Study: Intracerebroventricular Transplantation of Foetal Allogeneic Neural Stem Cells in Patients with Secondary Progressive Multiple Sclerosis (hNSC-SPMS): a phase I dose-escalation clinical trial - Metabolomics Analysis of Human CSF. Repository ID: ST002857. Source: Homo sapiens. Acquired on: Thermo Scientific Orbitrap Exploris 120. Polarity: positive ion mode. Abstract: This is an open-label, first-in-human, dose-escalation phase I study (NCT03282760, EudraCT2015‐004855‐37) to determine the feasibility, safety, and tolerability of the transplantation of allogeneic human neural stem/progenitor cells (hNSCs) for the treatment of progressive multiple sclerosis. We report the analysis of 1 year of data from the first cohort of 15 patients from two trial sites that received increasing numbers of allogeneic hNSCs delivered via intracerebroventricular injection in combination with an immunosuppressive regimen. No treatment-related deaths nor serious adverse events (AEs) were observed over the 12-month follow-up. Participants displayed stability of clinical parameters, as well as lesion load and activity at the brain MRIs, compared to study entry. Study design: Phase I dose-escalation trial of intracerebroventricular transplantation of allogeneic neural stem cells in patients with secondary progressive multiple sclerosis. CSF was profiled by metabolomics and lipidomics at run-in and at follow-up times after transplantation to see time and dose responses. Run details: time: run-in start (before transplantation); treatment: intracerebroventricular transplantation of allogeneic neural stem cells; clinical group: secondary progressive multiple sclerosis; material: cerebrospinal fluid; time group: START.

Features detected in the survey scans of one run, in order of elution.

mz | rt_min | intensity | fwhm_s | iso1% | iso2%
422.8821 | 2.12 | 7.8e4 | 3 | - | -
320.8638 | 2.12 | 7.7e4 | 2 | - | -
556.8602 | 2.12 | 7.7e4 | 10 | - | -
780.5514 | 2.12 | 7.5e4 | 1 | - | -
634.8764 | 2.12 | 7.1e4 | 5 | - | -
354.8947 | 2.12 | 7.0e4 | 8 | - | -
200.0004 | 2.12 | 6.6e4 | 1 | - | -
429.0887 | 2.12 | 5.2e4 | 17 | - | -
772.6221 | 2.12 | 5.1e4 | 10 | - | -
274.1778 | 2.12 | 4.3e4 | 2 | - | -
263.0561 | 2.13 | 6.7e5 | 1 | - | -
511.2304 | 2.13 | 1.9e5 | 1 | - | -
265.0897 | 2.13 | 1.3e5 | 1 | - | -
325.1987 | 2.13 | 1.1e5 | 2 | - | -
313.1984 | 2.13 | 1.0e5 | 1 | - | -
406.9526 | 2.13 | 8.9e4 | 2 | - | -
281.1055 | 2.13 | 8.8e4 | 1 | - | -
296.2584 | 2.13 | 8.6e4 | 4 | - | -
411.2719 | 2.13 | 7.0e4 | 3 | - | -
608.8772 | 2.13 | 6.8e4 | 8 | - | -
208.0400 | 2.13 | 6.6e4 | 1 | - | -
158.1540 | 2.13 | 6.6e5 | 1 | - | -
298.1107 | 2.13 | 2.1e5 | 1 | - | -
758.5700 | 2.13 | 1.4e5 | 13 | - | -
336.2509 | 2.13 | 1.1e5 | 4 | - | -
746.6067 | 2.13 | 1.1e5 | 11 | - | -
151.1230 | 2.13 | 1.0e5 | 2 | - | -
259.0941 | 2.14 | 7.7e5 | 2 | 17 | -
375.2118 | 2.14 | 5.5e5 | 1 | - | -
151.1118 | 2.14 | 3.8e5 | 1 | - | -
443.1994 | 2.14 | 2.2e5 | 1 | - | -
109.0650 | 2.14 | 2.2e5 | 1 | - | -
199.1805 | 2.14 | 8.9e4 | 3 | - | -
151.0754 | 2.14 | 8.8e4 | 1 | - | -
404.2771 | 2.14 | 8.3e4 | 8 | - | -
212.1645 | 2.14 | 4.7e4 | 3 | - | -
301.0753 | 2.14 | 7.7e5 | 1 | - | -
313.2374 | 2.14 | 7.0e5 | 1 | 20 | -
239.2118 | 2.14 | 6.8e5 | 1 | - | -
778.2309 | 2.14 | 6.1e5 | 3 | - | -
209.1536 | 2.14 | 2.3e5 | 1 | - | -
294.2428 | 2.14 | 2.1e5 | 2 | - | -
241.0743 | 2.14 | 1.9e5 | 1 | - | -
410.2595 | 2.14 | 1.9e5 | 2 | - | -
182.1539 | 2.14 | 1.7e5 | 1 | - | -
170.1539 | 2.14 | 1.6e5 | 2 | - | -
305.1724 | 2.14 | 1.1e5 | 2 | - | -
640.2316 | 2.14 | 1.0e5 | 3 | 47 | -
276.2322 | 2.14 | 8.6e4 | 1 | - | -
415.2116 | 2.15 | 8.4e5 | 1 | - | -
693.1173 | 2.15 | 3.3e5 | 4 | 53 | 42
432.2382 | 2.15 | 3.1e5 | 1 | - | -
304.2999 | 2.15 | 2.8e5 | 2 | 22 | -
215.1641 | 2.15 | 1.6e5 | 1 | - | -
258.2791 | 2.15 | 1.2e5 | 2 | - | -
407.8476 | 2.15 | 9.3e4 | 3 | - | -
561.1282 | 2.15 | 9.2e4 | 19 | - | -
384.8267 | 2.15 | 9.0e4 | 3 | 44 | -
419.2405 | 2.15 | 8.8e4 | 1 | - | -
421.7718 | 2.15 | 6.4e4 | 3 | - | -
154.9902 | 2.15 | 8.1e5 | 15 | - | -
299.1041 | 2.15 | 7.0e5 | 1 | - | -
321.0860 | 2.15 | 3.7e5 | 1 | - | -
197.1536 | 2.15 | 1.0e5 | 1 | - | -
489.0713 | 2.16 | 7.8e5 | 2 | 28 | 23
688.1619 | 2.16 | 3.1e5 | 2 | 62 | 43
249.1461 | 2.16 | 2.0e5 | 5 | - | -
88.5091 | 2.16 | 1.2e5 | 4 | - | -
277.1410 | 2.16 | 1.0e5 | 2 | - | -
926.2708 | 2.16 | 9.2e4 | 6 | - | -
125.0962 | 2.16 | 7.7e4 | 1 | - | -
110.5188 | 2.16 | 7.6e4 | 8 | - | -
318.2039 | 2.16 | 6.9e4 | 1 | - | -
333.2037 | 2.16 | 6.5e4 | 11 | - | -
241.1799 | 2.16 | 5.9e4 | 8 | - | -
383.2589 | 2.16 | 5.6e4 | 3 | - | -
536.1659 | 2.16 | 5.3e4 | 3 | - | -
165.0910 | 2.16 | 5.1e4 | 2 | - | -
400.3380 | 2.16 | 4.9e4 | 3 | - | -
229.1410 | 2.16 | 4.3e4 | 3 | - | -
409.2562 | 2.16 | 7.9e5 | 2 | - | -
211.1304 | 2.16 | 4.6e5 | 1 | - | -
350.2302 | 2.16 | 3.3e5 | 2 | 18 | -
779.2308 | 2.16 | 3.0e5 | 3 | - | -
485.1128 | 2.16 | 2.6e5 | 2 | 31 | 18
645.1870 | 2.16 | 2.0e5 | 3 | 46 | 35
929.2257 | 2.16 | 1.8e5 | 6 | 88 | 67
263.1617 | 2.16 | 1.6e5 | 3 | - | -
181.1223 | 2.16 | 1.5e5 | 1 | - | -
924.2704 | 2.16 | 1.3e5 | 4 | - | -
359.2405 | 2.16 | 9.5e4 | 1 | - | -
393.2977 | 2.16 | 7.7e4 | 6 | - | -
359.0285 | 2.16 | 7.1e4 | 2 | - | -
243.1955 | 2.16 | 6.8e4 | 1 | - | -
89.0084 | 2.16 | 6.1e4 | 3 | - | -
703.2144 | 2.16 | 5.7e4 | 3 | - | -
804.2646 | 2.16 | 5.2e4 | 2 | - | -
293.1721 | 2.16 | 4.9e4 | 2 | - | -
480.1573 | 2.16 | 4.6e4 | 6 | - | -
423.2356 | 2.16 | 4.6e4 | 2 | - | -
563.3769 | 2.16 | 4.4e4 | 1 | - | -
262.1777 | 2.16 | 3.0e5 | 1 | - | -
165.1386 | 2.16 | 1.6e5 | 2 | - | -
240.1958 | 2.16 | 1.6e5 | 1 | - | -
472.9021 | 2.16 | 7.4e4 | 6 | - | -
183.9879 | 2.16 | 5.1e4 | 2 | - | -
311.1854 | 2.17 | 6.6e5 | 1 | - | -
173.1648 | 2.17 | 6.4e5 | 1 | - | -
111.1170 | 2.17 | 6.3e5 | 1 | - | -
110.5219 | 2.17 | 4.2e5 | 8 | - | -
331.0023 | 2.17 | 2.9e5 | 1 | - | -
333.1673 | 2.17 | 2.4e5 | 1 | - | -
431.0681 | 2.17 | 2.2e5 | 2 | 28 | 18
171.1380 | 2.17 | 1.8e5 | 1 | - | -
277.2010 | 2.17 | 1.1e5 | 1 | - | -
294.2275 | 2.17 | 1.0e5 | 1 | - | -
398.8423 | 2.17 | 9.1e4 | 3 | - | -
264.1934 | 2.17 | 4.8e5 | 2 | - | -
118.5278 | 2.17 | 1.8e5 | 3 | - | -
255.1568 | 2.17 | 1.5e5 | 1 | - | -
110.5205 | 2.17 | 1.4e5 | 3 | - | -
384.3249 | 2.17 | 1.1e5 | 5 | - | -
90.0084 | 2.17 | 9.9e4 | 2 | - | -
406.8398 | 2.17 | 9.0e4 | 6 | - | -
111.5220 | 2.17 | 8.4e4 | 5 | - | -
393.3303 | 2.17 | 8.3e4 | 6 | 59 | -
339.2142 | 2.17 | 6.6e4 | 3 | - | -
77.9988 | 2.17 | 6.2e4 | 13 | - | -
280.1885 | 2.17 | 5.9e4 | 2 | - | -
333.2229 | 2.17 | 4.9e4 | 1 | - | -
242.2115 | 2.18 | 5.2e5 | 2 | 19 | -
275.1618 | 2.18 | 1.3e5 | 1 | - | -
315.2142 | 2.18 | 1.3e5 | 2 | - | -
253.1800 | 2.18 | 1.0e5 | 2 | - | -
449.0787 | 2.18 | 6.9e4 | 2 | - | -
229.0681 | 2.18 | 6.3e4 | 1 | - | -
209.1536 | 2.18 | 4.1e5 | 1 | - | -
398.2413 | 2.18 | 2.9e5 | 1 | - | -
261.1098 | 2.18 | 1.1e5 | 1 | - | -
237.1849 | 2.18 | 9.0e4 | 2 | - | -
484.1158 | 2.18 | 5.6e4 | 2 | - | -
113.0711 | 2.19 | 5.6e5 | 1 | - | -
83.0605 | 2.19 | 4.2e5 | 1 | - | -
235.1304 | 2.19 | 3.2e5 | 1 | - | -
690.3981 | 2.19 | 2.3e5 | 1 | - | -
446.2537 | 2.19 | 1.8e5 | 1 | 27 | -
473.2645 | 2.19 | 1.5e5 | 2 | - | -
259.1248 | 2.19 | 1.0e5 | 1 | - | -
501.2966 | 2.19 | 1.0e5 | 1 | - | -
235.0690 | 2.19 | 8.6e5 | 1 | 23 | -
119.0861 | 2.19 | 6.5e5 | 1 | 13 | -
135.0805 | 2.19 | 6.4e5 | 1 | - | -
165.0758 | 2.19 | 4.8e5 | 1 | - | -
276.0956 | 2.19 | 4.6e5 | 1 | 37 | -
867.3720 | 2.19 | 4.1e5 | 1 | 53 | 17
494.2541 | 2.19 | 2.8e5 | 1 | - | -
374.0797 | 2.19 | 2.0e5 | 2 | - | -
515.1366 | 2.19 | 2.0e5 | 1 | 35 | -
483.2490 | 2.19 | 1.6e5 | 1 | 28 | -
410.2597 | 2.19 | 1.1e5 | 2 | - | -
135.0791 | 2.19 | 1.1e5 | 1 | - | -
502.2801 | 2.19 | 6.8e4 | 1 | - | -
84.0809 | 2.19 | 4.4e4 | 4 | - | -
356.0689 | 2.20 | 5.4e5 | 1 | - | -
249.2061 | 2.20 | 4.9e5 | 1 | - | -
357.0669 | 2.20 | 4.4e5 | 1 | - | -
177.0546 | 2.20 | 4.3e5 | 1 | - | -
149.0234 | 2.20 | 2.8e5 | 1 | - | -
184.1696 | 2.20 | 2.4e5 | 1 | - | -
211.1693 | 2.20 | 1.8e5 | 1 | - | -
264.5876 | 2.20 | 1.5e5 | 1 | - | -
375.0768 | 2.20 | 1.4e5 | 1 | - | -
243.5221 | 2.20 | 1.3e5 | 1 | - | -
537.1184 | 2.20 | 1.1e5 | 1 | - | -
151.1118 | 2.20 | 1.1e5 | 2 | - | -
223.0088 | 2.20 | 1.1e5 | 2 | - | -
256.5826 | 2.20 | 9.8e4 | 1 | - | -
839.4192 | 2.20 | 8.5e4 | 2 | - | -
254.5846 | 2.20 | 8.2e4 | 1 | - | -
295.1905 | 2.20 | 5.3e5 | 1 | - | -
277.1774 | 2.20 | 4.1e5 | 1 | - | -
255.1954 | 2.20 | 2.6e5 | 1 | - | -
573.1684 | 2.20 | 1.5e5 | 2 | - | -
292.2272 | 2.20 | 1.3e5 | 5 | - | -
641.1563 | 2.20 | 1.3e5 | 2 | - | -
99.0138 | 2.20 | 1.2e5 | 1 | - | -
746.4252 | 2.20 | 1.2e5 | 1 | - | -
780.1918 | 2.20 | 1.1e5 | 4 | - | -
710.1489 | 2.20 | 1.0e5 | 4 | - | -
402.2619 | 2.20 | 5.9e4 | 2 | - | -
554.2728 | 2.20 | 4.3e4 | 2 | - | -
83.0605 | 2.20 | 6.2e5 | 1 | - | -
113.0711 | 2.20 | 5.1e5 | 1 | - | -
87.0918 | 2.20 | 3.1e5 | 1 | - | -
80.0495 | 2.20 | 2.4e5 | 4 | - | -
310.2377 | 2.20 | 1.7e5 | 3 | - | -
925.2711 | 2.20 | 1.1e5 | 4 | - | -
227.2006 | 2.20 | 8.9e4 | 1 | - | -
88.0758 | 2.20 | 8.9e4 | 5 | - | -
101.1075 | 2.20 | 7.6e4 | 4 | - | -
